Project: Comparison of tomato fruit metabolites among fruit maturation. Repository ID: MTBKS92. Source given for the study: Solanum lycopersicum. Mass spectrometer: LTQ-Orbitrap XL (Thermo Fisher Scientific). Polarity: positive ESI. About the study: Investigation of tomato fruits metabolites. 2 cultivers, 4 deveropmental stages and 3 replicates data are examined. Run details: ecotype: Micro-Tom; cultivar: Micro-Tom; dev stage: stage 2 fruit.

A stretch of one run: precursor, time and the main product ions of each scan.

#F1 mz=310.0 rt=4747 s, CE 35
167.9	31
177.0	19
281.7	100
282.7	45
289.2	59
291.9	58

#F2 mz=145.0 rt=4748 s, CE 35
144.5	100
145.4	4

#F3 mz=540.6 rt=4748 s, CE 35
522.6	5
534.6	100
535.9	3

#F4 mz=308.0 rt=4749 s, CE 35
195.9	22
272.2	17
279.7	41
287.2	41
290.3	100
291.0	22
291.9	71

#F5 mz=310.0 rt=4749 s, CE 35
230.0	95
251.8	22
300.8	100

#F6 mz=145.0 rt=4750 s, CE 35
143.2	100

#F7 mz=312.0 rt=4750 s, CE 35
253.9	31
269.8	66
293.7	100
295.0	23

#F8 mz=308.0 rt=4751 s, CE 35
265.7	74
266.9	35
271.9	17
279.3	100
296.2	25

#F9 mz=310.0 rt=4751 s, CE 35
199.9	12
281.9	28
288.8	27
291.7	97
297.9	100
300.1	9

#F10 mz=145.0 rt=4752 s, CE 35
144.5	100
145.4	5

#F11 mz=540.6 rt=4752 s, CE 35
522.7	5
534.6	100

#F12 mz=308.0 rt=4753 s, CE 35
249.8	17
280.7	43
287.3	100
290.7	35

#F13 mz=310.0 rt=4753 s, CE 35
267.3	100
281.7	65
289.2	55
291.7	68

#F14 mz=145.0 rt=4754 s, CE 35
144.5	100
145.5	3

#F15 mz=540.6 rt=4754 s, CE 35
522.6	5
534.6	100
540.8	3

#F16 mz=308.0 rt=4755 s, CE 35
183.0	12
219.9	15
263.1	28
263.9	19
265.1	70
265.8	7
280.7	26
289.7	42
290.8	100

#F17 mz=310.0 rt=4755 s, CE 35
251.9	28
269.7	15
281.7	12
291.8	74
300.3	100

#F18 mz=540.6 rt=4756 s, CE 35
522.7	7
534.6	100
541.0	4

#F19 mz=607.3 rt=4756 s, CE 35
606.9	100

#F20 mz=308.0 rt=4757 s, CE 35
187.9	11
266.7	14
279.8	100
286.3	31
290.1	30

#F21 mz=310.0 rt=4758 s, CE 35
273.8	54
291.9	100

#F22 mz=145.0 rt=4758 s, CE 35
144.5	100
145.5	4

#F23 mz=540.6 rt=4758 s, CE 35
522.8	4
534.6	100
535.4	6

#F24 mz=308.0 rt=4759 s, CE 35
279.8	20
280.7	100
289.7	47
291.2	16

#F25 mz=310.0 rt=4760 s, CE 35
244.8	79
282.7	33
290.8	37
291.9	100

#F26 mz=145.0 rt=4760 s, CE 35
144.5	100
145.4	4

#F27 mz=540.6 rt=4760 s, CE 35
522.8	5
534.6	100
540.9	4

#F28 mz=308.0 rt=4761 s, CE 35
250.1	34
266.9	89
289.2	100

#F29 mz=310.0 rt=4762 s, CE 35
260.8	48
281.8	100
292.1	25
292.9	27

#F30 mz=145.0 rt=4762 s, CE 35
144.5	100
145.4	5

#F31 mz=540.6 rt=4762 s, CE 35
522.8	4
534.6	100
540.8	3

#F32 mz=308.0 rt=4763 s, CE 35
272.8	100
289.9	40

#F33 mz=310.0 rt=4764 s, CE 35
267.8	51
281.8	100
282.7	79
288.8	65
292.3	51

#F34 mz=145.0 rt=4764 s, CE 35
144.5	100

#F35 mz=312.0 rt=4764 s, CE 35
136.0	27
194.8	87
247.9	50
293.9	100
294.7	60

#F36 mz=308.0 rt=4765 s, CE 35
248.9	26
287.3	50
289.8	100
290.8	56

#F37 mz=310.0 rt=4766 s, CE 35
252.1	51
281.8	100
292.0	68

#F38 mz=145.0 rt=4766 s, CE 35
144.5	100
145.5	5

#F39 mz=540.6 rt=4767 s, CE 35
522.7	6
534.6	100
540.9	3

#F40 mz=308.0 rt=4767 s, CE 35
220.1	44
286.9	100

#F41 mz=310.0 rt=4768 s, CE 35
281.8	100
283.2	25
289.1	71
290.7	9
292.0	47
292.9	20
299.8	18

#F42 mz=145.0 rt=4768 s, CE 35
144.5	100

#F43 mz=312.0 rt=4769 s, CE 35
227.3	64
253.2	24
270.7	41
291.1	82
294.9	100

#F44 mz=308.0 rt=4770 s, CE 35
249.8	3
287.8	10
289.9	100
298.7	6
305.0	7

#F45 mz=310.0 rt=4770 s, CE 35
252.0	25
267.7	100
268.7	83
292.9	55

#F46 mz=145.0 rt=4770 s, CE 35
144.5	100

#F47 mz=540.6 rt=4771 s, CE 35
326.8	3
522.8	5
534.6	100
540.9	3

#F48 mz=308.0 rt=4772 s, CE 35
262.0	1
265.7	1
272.8	1
291.0	1
307.6	100

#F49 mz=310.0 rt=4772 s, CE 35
250.8	9
281.8	61
282.7	23
289.7	25
291.2	100

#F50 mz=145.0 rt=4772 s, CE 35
120.8	100

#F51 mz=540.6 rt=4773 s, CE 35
522.7	6
534.6	100

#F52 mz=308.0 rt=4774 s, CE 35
203.9	31
224.2	26
247.8	49
266.8	65
289.9	82
298.7	100

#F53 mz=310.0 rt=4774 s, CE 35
267.7	100
288.9	78
291.8	44
300.1	68

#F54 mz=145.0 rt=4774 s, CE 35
144.5	100

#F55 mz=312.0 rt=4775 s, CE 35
250.8	20
283.7	31
294.0	100
294.8	58

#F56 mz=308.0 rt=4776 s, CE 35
235.7	99
289.3	100

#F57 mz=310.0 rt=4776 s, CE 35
263.8	24
281.8	89
289.9	9
291.7	94
293.2	100

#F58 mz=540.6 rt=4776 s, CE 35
522.6	5
534.6	100
540.9	4

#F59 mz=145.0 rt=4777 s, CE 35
144.5	100
145.5	4

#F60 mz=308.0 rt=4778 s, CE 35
239.9	100
289.9	62
290.7	46

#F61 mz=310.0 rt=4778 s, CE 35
196.9	100
225.2	26
235.8	33
250.0	77
273.9	38
292.2	40
292.8	41

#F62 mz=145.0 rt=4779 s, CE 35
144.5	100
145.5	4

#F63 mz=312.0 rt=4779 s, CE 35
198.8	1
263.8	1
284.3	1
291.7	1
294.0	1
302.2	1
311.6	100
